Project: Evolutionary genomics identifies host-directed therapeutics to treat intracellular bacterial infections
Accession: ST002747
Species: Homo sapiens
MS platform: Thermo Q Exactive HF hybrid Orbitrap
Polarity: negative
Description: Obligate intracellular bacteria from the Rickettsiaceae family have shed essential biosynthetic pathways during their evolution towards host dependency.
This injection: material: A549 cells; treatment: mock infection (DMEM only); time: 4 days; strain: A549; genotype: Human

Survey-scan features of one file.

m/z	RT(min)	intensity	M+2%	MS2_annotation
186.0455	3.49	1.0e7	31
227.0673	3.49	2.7e6	-
114.0243	3.49	1.7e6	-
187.0418	3.50	4.1e7	1
137.0355	3.50	1.4e7	-	C6H5N2O2-
93.0458	3.50	2.6e6	-	C5H5N2-
89.0244	3.50	4.0e8	1
90.0277	3.50	1.5e7	1
179.0560	3.50	1.9e6	-
89.0244	3.54	3.9e8	-
115.0207	3.54	6.0e6	-
201.0380	3.54	2.1e6	-
91.0036	3.55	1.3e7	-
112.9856	3.55	6.4e6	-
161.0262	3.55	2.1e6	-
89.0244	3.61	2.8e8	-
61.9882	3.63	1.6e6	-
91.0036	3.64	1.2e7	-
89.0405	3.64	4.3e6	-
181.0506	3.64	2.9e6	-
89.0212	3.64	2.1e6	-
89.0404	3.65	3.9e6	-
89.0401	3.68	4.0e6	-
117.0192	3.69	2.4e6	-	C4H5O4-
89.0398	3.70	3.6e6	-
197.0567	3.71	1.9e6	-
89.0404	3.72	2.9e6	-
89.0099	3.72	2.4e6	-
89.0091	3.74	2.8e6	-
185.0567	3.76	1.7e6	-	C7H9N2O4-
89.0244	3.76	1.5e8	-
231.0444	3.76	4.9e6	-	C8H11N2O4S-
197.8079	3.76	4.2e6	-
73.0295	3.78	1.5e6	-
195.8108	3.78	3.2e6	-
199.8049	3.78	2.0e6	-
116.9957	3.78	1.6e6	-
73.0295	3.81	2.6e6	-
89.0095	3.81	1.7e6	-
89.0403	3.81	1.6e6	-
